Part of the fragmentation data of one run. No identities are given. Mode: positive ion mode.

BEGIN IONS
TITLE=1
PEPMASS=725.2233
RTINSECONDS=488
335.1222 270
340.0179 163
351.3524 55
351.3692 166
357.1947 56
413.2712 210
542.5016 103
643.5333 999
666.4683 114
666.4926 133
END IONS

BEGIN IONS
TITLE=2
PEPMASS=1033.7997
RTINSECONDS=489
413.2689 271
643.5256 999
1033.8058 455
END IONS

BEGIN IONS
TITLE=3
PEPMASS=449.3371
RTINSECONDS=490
59.0633 688
350.3400 22
449.3377 999
END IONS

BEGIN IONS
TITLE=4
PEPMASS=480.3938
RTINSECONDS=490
88.1129 737
89.1177 312
90.1171 57
162.9478 40
264.2738 41
281.0597 53
339.2964 23
411.3231 198
420.3223 517
480.4000 999
END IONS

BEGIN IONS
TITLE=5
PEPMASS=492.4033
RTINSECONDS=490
102.1293 999
107.0509 120
149.0591 210
167.0719 76
307.1090 40
363.1713 60
419.3542 281
475.3011 67
475.4193 251
492.4057 744
END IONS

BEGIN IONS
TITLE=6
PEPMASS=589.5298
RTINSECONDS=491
59.0627 281
221.1138 36
589.5289 999
END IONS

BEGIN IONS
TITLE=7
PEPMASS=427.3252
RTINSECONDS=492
59.0630 33
88.1132 160
118.9182 46
162.9455 597
185.1137 520
264.2751 69
308.2065 447
418.3281 999
END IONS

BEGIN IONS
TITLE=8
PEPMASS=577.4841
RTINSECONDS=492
163.1135 24
191.1071 45
209.1148 21
275.1534 24
413.2774 87
517.4619 353
560.2296 45
560.3732 23
560.3957 28
577.4868 999
END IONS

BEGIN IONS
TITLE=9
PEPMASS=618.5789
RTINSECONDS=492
88.0733 41
88.0813 23
88.1127 255
228.2681 56
238.2499 38
250.2565 8
600.6096 98
618.5787 999
END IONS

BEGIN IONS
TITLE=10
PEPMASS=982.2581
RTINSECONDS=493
266.9986 34
281.0516 60
341.0194 67
355.0701 222
371.1016 223
429.0891 115
445.1207 167
503.1072 25
519.1390 38
982.2565 999
END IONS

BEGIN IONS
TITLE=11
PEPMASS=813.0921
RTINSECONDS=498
184.0729 38
264.2693 329
282.2796 35
614.6212 137
632.6336 492
650.6438 60
794.6844 999
795.6912 33
END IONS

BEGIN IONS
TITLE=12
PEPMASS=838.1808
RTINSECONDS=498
654.6152 697
655.6182 75
778.6073 999
779.6119 161
838.1827 114
END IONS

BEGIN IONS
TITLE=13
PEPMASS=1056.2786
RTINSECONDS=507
267.0013 21
281.0517 28
341.0183 43
355.0706 127
371.1021 147
429.0856 73
445.1190 73
503.1172 15
519.1308 16
1056.2648 999
END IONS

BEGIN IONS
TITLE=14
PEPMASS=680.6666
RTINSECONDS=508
59.0632 116
381.3008 187
383.3142 242
407.3178 112
463.3842 88
519.4467 80
575.5038 149
607.3889 107
663.4540 359
680.6672 999
END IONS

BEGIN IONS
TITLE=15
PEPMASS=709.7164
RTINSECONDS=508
88.1135 281
236.2382 14
586.5982 17
604.6041 155
622.6174 80
709.7185 999
END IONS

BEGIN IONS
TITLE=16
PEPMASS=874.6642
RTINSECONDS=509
184.0724 13
601.5156 9
669.6462 9
691.5970 41
787.6035 32
815.5936 176
816.7179 7
839.6686 8
871.8701 10
874.6682 999
END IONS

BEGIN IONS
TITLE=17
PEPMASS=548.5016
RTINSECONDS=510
107.0494 248
149.0576 481
163.1114 143
167.0722 234
205.1263 118
419.3521 862
475.4147 999
531.2789 121
531.4730 199
548.5048 901
END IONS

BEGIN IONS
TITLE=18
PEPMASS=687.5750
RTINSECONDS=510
161.1294 53
175.1512 41
215.1772 37
301.2196 75
319.2243 295
369.3520 999
END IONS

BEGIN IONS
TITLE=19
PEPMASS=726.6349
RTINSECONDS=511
147.1219 6
357.2021 11
358.2150 5
369.3509 101
644.5950 24
663.5657 14
667.4747 8
708.6170 6
724.3235 7
726.6360 999
END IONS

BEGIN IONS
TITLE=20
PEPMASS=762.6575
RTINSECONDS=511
100.1136 89
184.0726 999
185.0729 89
343.0204 57
345.0170 42
369.3487 144
505.1050 44
507.0961 66
645.6565 47
745.6303 62
END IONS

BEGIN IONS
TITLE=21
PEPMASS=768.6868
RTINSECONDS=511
88.1132 194
184.0731 24
282.2836 9
310.3124 50
361.2722 33
579.5402 10
686.5917 9
750.5279 11
751.5425 6
768.6846 999
END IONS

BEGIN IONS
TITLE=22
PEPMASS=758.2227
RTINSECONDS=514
147.0659 26
221.0847 52
281.0520 238
326.9655 26
341.0192 113
355.0701 76
415.0370 75
429.0892 127
503.1082 181
758.2206 999
END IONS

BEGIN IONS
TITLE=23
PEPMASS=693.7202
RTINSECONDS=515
88.1133 368
132.1375 53
262.2460 130
337.2718 101
338.2744 125
606.6187 128
630.6090 208
630.6273 222
658.5839 666
693.7211 999
END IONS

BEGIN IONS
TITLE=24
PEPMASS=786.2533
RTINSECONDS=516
125.0029 63
184.0733 999
524.3709 41
784.0640 55
784.1092 66
786.2566 859
END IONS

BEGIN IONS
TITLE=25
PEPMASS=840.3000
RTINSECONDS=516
100.1117 348
184.0681 88
656.6349 557
780.6058 243
781.6097 364
840.3075 999
END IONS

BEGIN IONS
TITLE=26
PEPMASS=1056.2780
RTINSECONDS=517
266.9997 20
281.0520 41
341.0181 52
355.0712 159
371.1026 196
429.0898 95
445.1214 134
503.1087 20
519.1401 31
1056.2778 999
END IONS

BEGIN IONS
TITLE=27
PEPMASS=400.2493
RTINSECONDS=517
88.1134 999
235.9575 68
271.1526 97
400.2484 746
END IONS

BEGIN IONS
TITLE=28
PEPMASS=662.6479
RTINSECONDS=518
264.2670 214
278.2855 124
282.2798 43
440.3817 61
461.3558 31
462.3618 66
626.6222 75
644.6308 999
662.6422 210
END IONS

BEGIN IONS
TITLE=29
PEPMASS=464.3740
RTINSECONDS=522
74.0986 852
88.1126 118
162.9547 35
171.1368 80
343.0182 50
429.0820 210
431.0870 113
447.1124 143
447.1268 86
464.3737 999
END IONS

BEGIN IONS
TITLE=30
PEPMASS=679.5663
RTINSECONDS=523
161.1318 38
233.2200 32
243.2054 36
293.2090 219
311.2249 92
369.3520 999
511.2485 72
661.5439 109
661.6528 54
END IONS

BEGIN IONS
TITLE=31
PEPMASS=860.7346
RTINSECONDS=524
259.2046 37
547.4750 55
549.4867 97
569.4572 38
571.4708 42
597.4847 73
807.6943 36
825.6954 992
860.7283 999
END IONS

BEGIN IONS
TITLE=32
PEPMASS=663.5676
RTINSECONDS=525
262.2527 103
263.2538 68
369.3518 221
495.2646 128
549.4647 62
551.3265 110
607.3924 131
645.5614 95
645.6394 519
663.5588 999
END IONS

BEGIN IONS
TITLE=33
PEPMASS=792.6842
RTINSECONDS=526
88.1138 240
184.0766 49
310.3117 81
369.3542 46
385.2703 52
453.3601 18
495.4012 18
702.5547 38
733.5242 22
792.6849 999
END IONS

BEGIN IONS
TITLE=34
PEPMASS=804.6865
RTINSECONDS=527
100.1136 26
184.0744 112
413.2659 541
414.2706 506
575.5049 29
621.4906 65
703.5601 46
745.4863 72
804.6830 999
END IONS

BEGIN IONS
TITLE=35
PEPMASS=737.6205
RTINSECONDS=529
59.0627 65
88.1128 269
264.2689 34
579.5333 24
620.6400 25
632.6354 174
638.6425 99
650.6373 73
720.5309 23
737.6135 999
END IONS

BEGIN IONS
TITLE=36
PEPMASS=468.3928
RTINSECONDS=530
88.1135 29
89.0588 51
133.0826 79
177.1047 32
283.1729 659
450.3140 39
451.3582 160
451.3899 39
468.3900 999
END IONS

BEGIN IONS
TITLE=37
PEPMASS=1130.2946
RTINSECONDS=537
266.9991 15
281.0519 37
341.0179 42
355.0704 127
371.1018 177
429.0894 84
445.1206 122
503.1083 21
519.1390 29
1130.2935 999
END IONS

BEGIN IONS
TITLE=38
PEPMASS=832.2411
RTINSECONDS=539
221.0845 106
266.9986 42
281.0514 189
341.0181 73
355.0697 472
415.0361 72
429.0887 104
503.1070 102
577.1262 46
832.2377 999
END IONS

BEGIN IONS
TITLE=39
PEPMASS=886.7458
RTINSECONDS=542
549.4897 139
573.4864 66
575.5052 53
587.4647 45
589.4825 270
599.5027 103
615.4976 63
851.7068 402
869.7181 82
886.7423 999
END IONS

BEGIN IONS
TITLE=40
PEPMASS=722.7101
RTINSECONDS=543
59.0632 310
369.3526 378
423.3489 120
425.3627 544
463.3757 260
477.3956 149
547.4666 155
561.4844 285
575.5018 188
722.7078 999
END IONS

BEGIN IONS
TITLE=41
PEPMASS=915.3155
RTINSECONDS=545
597.4890 134
598.4909 49
599.5022 85
600.5104 35
601.5156 103
879.7413 999
880.7486 519
915.3215 62
END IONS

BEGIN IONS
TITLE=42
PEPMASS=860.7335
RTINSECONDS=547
277.2167 85
549.4853 231
561.4464 166
563.4662 97
575.5038 93
587.4650 305
589.4818 138
615.4951 206
843.7076 735
860.7245 999
END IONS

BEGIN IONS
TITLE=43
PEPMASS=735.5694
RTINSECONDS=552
184.0745 36
185.0725 27
367.2274 44
369.3523 236
370.3568 223
636.6616 85
672.5784 50
700.4021 32
717.6398 55
735.5624 999
END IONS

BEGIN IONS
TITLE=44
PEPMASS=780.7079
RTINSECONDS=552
88.1137 274
184.0730 123
523.4686 109
549.4853 231
551.5038 87
577.5161 999
597.4836 159
640.6317 95
721.4721 233
745.6096 207
END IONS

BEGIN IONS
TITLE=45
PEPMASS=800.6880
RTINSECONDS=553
149.0259 94
184.0735 331
391.2880 145
392.2871 149
392.2993 135
393.2885 265
740.6254 999
782.5573 72
782.7073 101
783.6287 145
END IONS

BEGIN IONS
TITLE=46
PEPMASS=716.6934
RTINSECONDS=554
59.0633 204
503.3232 8
601.5081 10
711.5855 10
716.6892 999
END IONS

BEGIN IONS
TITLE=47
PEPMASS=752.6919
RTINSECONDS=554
88.0764 9
88.1128 288
752.6881 999
END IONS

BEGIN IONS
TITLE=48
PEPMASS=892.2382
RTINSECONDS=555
261.2231 52
573.4865 58
574.4945 106
577.5203 73
578.5182 134
599.5025 68
600.5056 207
838.7357 72
856.7427 999
857.7320 47
END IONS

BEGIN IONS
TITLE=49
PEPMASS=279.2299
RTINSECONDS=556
98.9762 999
149.0236 378
158.9949 178
159.0327 799
201.0457 204
205.0887 36
219.0552 191
219.0917 167
279.2318 97
END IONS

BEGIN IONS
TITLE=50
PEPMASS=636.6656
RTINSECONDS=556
268.2997 191
286.3082 35
368.3898 73
618.6501 286
636.6653 999
END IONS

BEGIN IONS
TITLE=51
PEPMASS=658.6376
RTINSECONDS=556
360.3523 163
640.6286 999
END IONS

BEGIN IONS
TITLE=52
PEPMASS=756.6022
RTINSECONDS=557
88.1147 25
184.0732 142
337.2416 117
369.3383 27
397.2934 48
483.3641 25
687.5739 83
696.5330 36
696.5818 356
756.6039 999
END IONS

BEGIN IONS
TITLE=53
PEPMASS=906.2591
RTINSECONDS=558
221.0838 45
281.0505 57
295.1030 16
341.0182 73
355.0696 161
415.0342 16
429.0880 235
503.1058 27
889.2322 19
906.2558 999
END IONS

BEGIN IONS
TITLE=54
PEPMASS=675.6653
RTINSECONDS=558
360.3521 151
640.6281 999
675.6646 108
END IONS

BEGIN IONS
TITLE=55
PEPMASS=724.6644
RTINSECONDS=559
425.3624 992
439.3799 610
451.3787 841
453.3960 569
465.3931 784
479.4101 690
507.4407 999
535.4711 606
549.4902 694
563.5068 433
END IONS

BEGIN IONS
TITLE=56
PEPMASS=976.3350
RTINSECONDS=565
88.1132 177
100.1131 6
717.6218 30
916.4946 77
976.3382 999
END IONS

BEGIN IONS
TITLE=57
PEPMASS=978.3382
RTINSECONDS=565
88.1139 385
89.1187 47
717.6029 53
789.5971 28
808.5761 94
819.6447 114
893.5550 307
893.7113 129
898.6238 119
978.3380 999
END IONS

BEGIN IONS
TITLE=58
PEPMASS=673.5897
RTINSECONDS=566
175.1447 44
215.1820 35
217.1961 33
243.2107 44
287.2712 42
305.2432 59
367.3372 138
369.3521 997
656.2968 38
673.5926 999
END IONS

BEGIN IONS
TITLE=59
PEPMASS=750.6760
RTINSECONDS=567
88.1132 344
451.3755 12
453.3924 20
477.3946 17
493.4213 12
549.4899 20
748.2853 12
750.6712 999
END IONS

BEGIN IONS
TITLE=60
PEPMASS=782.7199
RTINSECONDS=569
88.1125 373
184.0733 937
551.5033 224
599.4994 124
723.4875 127
782.7178 999
END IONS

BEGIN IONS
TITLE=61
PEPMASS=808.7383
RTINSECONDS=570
88.1131 235
184.0730 56
521.4551 31
523.4685 18
549.4899 125
577.5193 423
625.5130 27
749.5090 42
791.6772 19
808.7342 999
END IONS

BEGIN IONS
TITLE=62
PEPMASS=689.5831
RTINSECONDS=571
133.0868 28
184.0735 29
321.2441 79
369.3525 150
370.3549 58
371.3672 53
503.3027 62
504.3071 35
654.6420 102
689.5797 999
END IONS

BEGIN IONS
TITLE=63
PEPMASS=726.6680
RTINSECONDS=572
88.1128 37
439.3787 55
453.3950 167
467.4089 245
481.4243 229
495.4446 56
509.4558 307
523.4756 31
537.4867 128
726.6617 999
END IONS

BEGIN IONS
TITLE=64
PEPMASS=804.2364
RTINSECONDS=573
281.0497 580
355.0652 560
371.0985 643
413.2665 999
414.2728 458
499.6844 458
523.5278 656
621.4728 510
785.7502 452
804.2281 647
END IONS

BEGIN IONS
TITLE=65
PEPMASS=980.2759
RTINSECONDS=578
221.0843 82
281.0516 167
295.1036 36
341.0185 92
355.0705 174
415.0367 51
429.0889 251
503.1076 227
963.2509 45
980.2749 999
END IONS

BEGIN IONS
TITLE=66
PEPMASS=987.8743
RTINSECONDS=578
88.1129 699
219.1740 999
433.0906 380
678.4736 487
679.4826 314
823.6532 369
921.6582 315
970.8036 569
980.2550 325
985.0497 339
END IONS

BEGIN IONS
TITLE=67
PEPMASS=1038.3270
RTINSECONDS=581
74.0982 999
355.0710 318
985.7802 529
END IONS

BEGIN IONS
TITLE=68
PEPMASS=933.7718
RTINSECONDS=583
59.0632 28
848.6816 261
873.6329 9
873.6890 11
898.7902 14
933.7848 999
END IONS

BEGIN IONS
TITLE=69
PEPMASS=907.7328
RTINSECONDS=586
59.0628 72
592.5456 103
597.4799 67
605.5557 114
612.4949 70
773.6590 79
822.6650 482
847.6532 999
849.7051 137
890.7246 116
END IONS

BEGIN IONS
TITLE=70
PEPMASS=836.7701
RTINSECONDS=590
88.1138 235
184.0744 11
523.4690 47
549.4887 57
551.5021 86
563.4671 12
577.5195 105
605.5500 27
819.6938 18
836.7604 999
END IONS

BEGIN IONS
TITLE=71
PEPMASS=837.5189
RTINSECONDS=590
88.1133 999
523.4750 156
524.4763 278
550.4851 353
552.5054 355
577.5078 249
578.5250 588
606.5535 152
778.6019 127
837.5225 813
END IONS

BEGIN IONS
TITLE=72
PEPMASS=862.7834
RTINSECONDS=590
88.1133 247
547.4744 9
549.4852 37
551.5037 29
575.4996 194
577.5170 71
589.4774 8
603.5342 97
845.7172 22
862.7780 999
END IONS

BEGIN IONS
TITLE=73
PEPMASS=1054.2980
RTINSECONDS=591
221.0851 82
281.0519 132
341.0187 60
355.0701 242
415.0374 42
429.0888 169
503.1075 154
577.1251 49
1037.2684 60
1054.2922 999
END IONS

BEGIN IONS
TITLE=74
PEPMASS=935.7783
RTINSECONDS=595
59.0628 32
850.6885 464
877.7196 14
899.6686 15
900.7483 17
935.7724 999
END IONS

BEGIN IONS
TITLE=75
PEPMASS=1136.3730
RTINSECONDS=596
100.1159 46
356.0652 17
357.0713 22
358.0695 22
371.1073 11
850.7053 68
875.7181 26
1136.3666 999
END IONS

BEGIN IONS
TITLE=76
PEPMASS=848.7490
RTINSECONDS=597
548.4755 48
549.4782 120
550.4798 130
551.4847 95
575.4892 45
601.5085 64
602.5122 74
603.5151 60
831.7155 109
848.7493 999
END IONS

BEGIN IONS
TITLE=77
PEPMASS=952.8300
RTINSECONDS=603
100.1131 75
281.0513 71
341.0171 56
355.0707 192
356.0709 42
371.1001 172
372.1025 41
429.0875 81
445.1178 75
952.8189 999
END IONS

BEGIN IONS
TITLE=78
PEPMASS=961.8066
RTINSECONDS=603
59.0624 25
599.4909 21
799.6686 22
800.6735 17
876.7085 364
901.6587 50
901.7107 194
901.7589 18
903.7294 101
961.7953 999
END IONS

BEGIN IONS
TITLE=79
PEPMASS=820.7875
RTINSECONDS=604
265.2536 38
521.4544 999
523.4712 493
547.4703 812
549.4858 827
575.5014 777
577.5172 340
603.5334 539
803.7113 117
END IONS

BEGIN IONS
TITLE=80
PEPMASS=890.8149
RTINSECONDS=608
88.1138 356
575.5013 20
577.5173 123
579.5339 24
603.5334 26
605.5446 12
873.7474 26
890.8114 999
END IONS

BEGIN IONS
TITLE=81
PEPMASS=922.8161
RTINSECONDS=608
313.2549 187
575.5005 830
599.5001 178
601.5165 940
623.5020 442
625.5163 958
627.5327 100
649.5163 758
651.5338 131
905.7562 999
END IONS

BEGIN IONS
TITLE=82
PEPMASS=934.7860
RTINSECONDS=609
587.5015 34
589.5172 114
613.5115 24
637.5173 26
647.4913 28
649.5132 30
852.7038 184
916.8426 106
917.7537 42
934.7777 999
END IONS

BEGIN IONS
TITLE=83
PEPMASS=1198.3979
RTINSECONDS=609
88.1133 375
951.7242 230
1198.3978 999
END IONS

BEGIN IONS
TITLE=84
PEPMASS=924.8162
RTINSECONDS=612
576.5038 298
601.5167 501
602.5228 764
603.5267 938
604.5342 339
605.5420 331
624.5070 345
625.5126 657
627.5309 560
907.7673 999
END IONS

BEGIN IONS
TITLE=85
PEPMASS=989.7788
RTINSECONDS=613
281.0494 48
297.0843 34
355.0694 124
371.0978 151
372.1088 35
429.0906 59
430.0895 33
445.1170 75
904.7463 630
989.7664 999
END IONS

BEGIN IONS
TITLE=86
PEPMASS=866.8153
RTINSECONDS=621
88.1135 999
523.4655 95
549.4873 130
551.5063 585
566.5137 66
575.5222 249
577.5200 266
581.5242 134
592.5491 236
593.5373 202
END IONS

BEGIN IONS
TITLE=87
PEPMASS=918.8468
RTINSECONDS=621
88.1136 560
613.8900 217
614.8934 32
918.8427 999
END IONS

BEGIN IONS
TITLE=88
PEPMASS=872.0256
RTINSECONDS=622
265.2604 36
265.2776 73
573.4961 107
575.5056 267
576.5184 107
588.5981 216
589.6002 54
589.6310 54
615.6206 498
784.5805 999
END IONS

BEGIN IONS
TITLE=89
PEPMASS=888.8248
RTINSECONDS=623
575.5013 345
577.5130 311
589.5175 974
590.5236 203
591.5330 686
601.5146 999
603.5310 432
632.6369 202
870.8500 770
871.7565 314
END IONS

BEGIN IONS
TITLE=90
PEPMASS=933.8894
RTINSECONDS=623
88.1136 63
102.1288 999
103.1320 127
END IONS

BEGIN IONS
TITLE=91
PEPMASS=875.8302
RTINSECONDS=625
575.5009 654
576.5043 883
577.5159 636
578.5192 840
601.5164 679
602.5203 999
603.5349 135
604.5347 201
840.7498 77
858.7601 440
END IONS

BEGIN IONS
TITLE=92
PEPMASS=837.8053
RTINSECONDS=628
537.4869 391
538.4907 672
550.4930 169
551.5046 130
552.5052 260
563.5026 491
564.5060 999
577.5192 241
578.5220 572
592.5352 137
END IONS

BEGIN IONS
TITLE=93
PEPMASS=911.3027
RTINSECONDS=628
606.8552 219
607.8531 130
608.8351 30
608.8593 170
609.8734 120
610.8702 69
611.8765 145
627.5283 49
905.7592 333
911.3074 999
END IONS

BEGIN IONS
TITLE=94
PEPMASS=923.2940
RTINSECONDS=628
88.1135 877
89.1121 249
577.5060 318
623.5175 550
634.8712 999
640.5955 780
905.8292 265
END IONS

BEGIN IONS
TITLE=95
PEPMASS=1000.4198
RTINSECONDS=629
88.1164 62
102.1297 86
371.1037 32
373.0906 24
631.5558 32
655.5660 54
677.5508 22
919.6062 25
983.8057 79
1000.4345 999
END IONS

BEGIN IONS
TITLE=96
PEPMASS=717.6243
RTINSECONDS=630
162.1368 40
184.0741 60
229.1945 35
258.2338 38
369.3524 343
370.3581 865
371.3605 715
372.3637 314
700.5988 39
717.6211 999
END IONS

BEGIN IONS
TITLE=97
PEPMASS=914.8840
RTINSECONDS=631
589.5208 119
591.5335 97
601.5165 751
603.5344 111
615.5333 999
617.5492 773
627.5323 136
629.5492 100
896.8737 81
897.7864 332
END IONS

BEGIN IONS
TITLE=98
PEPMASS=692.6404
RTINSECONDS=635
369.3521 428
370.3559 999
371.3596 659
END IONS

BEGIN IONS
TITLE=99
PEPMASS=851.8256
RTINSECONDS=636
549.4887 46
550.4906 84
551.5040 259
552.5065 574
577.5184 481
578.5222 999
580.5369 51
606.5517 41
END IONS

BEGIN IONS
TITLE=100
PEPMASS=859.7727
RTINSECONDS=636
313.2745 21
529.4975 13
575.5068 29
577.5162 410
579.5311 42
603.5357 238
758.5695 25
841.7617 27
859.7698 999
END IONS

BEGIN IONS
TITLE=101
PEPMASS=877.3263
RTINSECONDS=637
575.5035 206
577.5178 999
578.5222 81
579.5336 186
603.5340 731
604.5385 67
END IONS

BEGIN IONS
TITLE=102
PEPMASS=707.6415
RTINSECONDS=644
59.0634 430
409.3860 40
707.6464 999
END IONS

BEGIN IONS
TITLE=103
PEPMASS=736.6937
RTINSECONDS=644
88.0759 56
88.1140 653
179.0003 28
334.1757 21
369.3389 20
431.2855 38
701.5779 191
736.6902 999
END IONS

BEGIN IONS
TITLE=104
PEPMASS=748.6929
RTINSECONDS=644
83.0896 21
100.1135 316
319.1949 146
320.1934 74
369.3525 111
370.3552 103
379.2224 57
379.2808 37
380.2193 27
748.6926 999
END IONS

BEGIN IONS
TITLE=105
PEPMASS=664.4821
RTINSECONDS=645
88.1121 87
369.3521 999
496.2713 113
552.3234 210
577.4127 203
608.3782 435
608.4014 78
629.5322 109
647.4217 92
647.5247 123
END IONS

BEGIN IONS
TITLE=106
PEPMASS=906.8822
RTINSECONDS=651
577.5182 371
603.5327 196
604.5379 648
605.5433 912
606.5535 701
607.5585 999
608.5688 163
609.5708 195
632.5682 63
633.5780 344
END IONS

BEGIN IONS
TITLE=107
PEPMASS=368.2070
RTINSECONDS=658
88.1133 999
89.1164 335
147.1145 430
161.1294 300
161.1483 450
186.9978 485
243.2066 922
247.9208 745
281.1018 991
351.2333 443
END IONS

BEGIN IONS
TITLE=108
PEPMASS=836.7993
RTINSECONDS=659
184.0745 110
537.5203 527
549.4878 74
551.4955 78
563.5396 999
565.5510 130
577.5136 124
591.5662 84
819.7745 182
836.7972 703
END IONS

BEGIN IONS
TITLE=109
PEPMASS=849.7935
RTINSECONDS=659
549.4774 243
550.4920 469
551.5018 188
552.5052 354
575.5043 275
576.5034 999
577.5235 222
578.5060 156
578.5279 316
604.5432 239
END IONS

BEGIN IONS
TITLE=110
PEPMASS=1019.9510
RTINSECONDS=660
369.3520 404
651.6013 13
731.6675 12
737.6884 46
937.8138 63
1019.9493 999
END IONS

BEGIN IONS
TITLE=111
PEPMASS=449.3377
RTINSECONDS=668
59.0627 999
88.1127 159
102.1263 129
345.0135 315
END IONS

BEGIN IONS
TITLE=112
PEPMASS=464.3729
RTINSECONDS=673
74.0985 874
88.1137 258
102.1292 146
207.0350 48
341.0031 74
343.0131 242
447.1091 134
447.1324 47
447.3559 56
464.3723 999
END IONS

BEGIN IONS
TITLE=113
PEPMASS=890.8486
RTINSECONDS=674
589.5526 136
591.5669 381
593.5870 503
603.5370 106
617.5879 414
619.5993 88
645.6222 94
808.5671 71
873.8290 115
890.8408 999
END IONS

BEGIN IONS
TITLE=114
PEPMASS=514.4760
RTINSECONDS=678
88.1136 999
89.0622 46
100.1138 74
102.1256 124
116.1423 119
329.2302 178
413.2635 848
514.4831 911
END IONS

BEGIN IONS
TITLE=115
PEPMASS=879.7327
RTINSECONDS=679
578.5230 52
579.5258 24
580.5415 45
580.5822 13
599.5140 15
603.5399 9
605.5504 24
606.5536 21
606.5777 9
879.7354 999
END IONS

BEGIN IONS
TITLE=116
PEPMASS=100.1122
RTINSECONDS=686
53.0417 40
55.0577 999
83.0878 742
100.1142 940
END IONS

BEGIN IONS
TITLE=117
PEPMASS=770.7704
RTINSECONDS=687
184.0721 69
279.2324 29
363.4070 30
447.4937 76
473.5108 40
475.5197 43
735.6030 35
752.8474 35
753.7477 472
770.7739 999
END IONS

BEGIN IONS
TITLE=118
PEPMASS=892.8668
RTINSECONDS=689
577.5133 89
591.5682 186
593.5854 557
619.6021 638
621.6191 195
647.6345 135
827.6583 216
857.7081 247
875.8380 122
892.8615 999
END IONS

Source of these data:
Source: Rattus norvegicus
Method: RP LC-QTOF
Material: plasma
Data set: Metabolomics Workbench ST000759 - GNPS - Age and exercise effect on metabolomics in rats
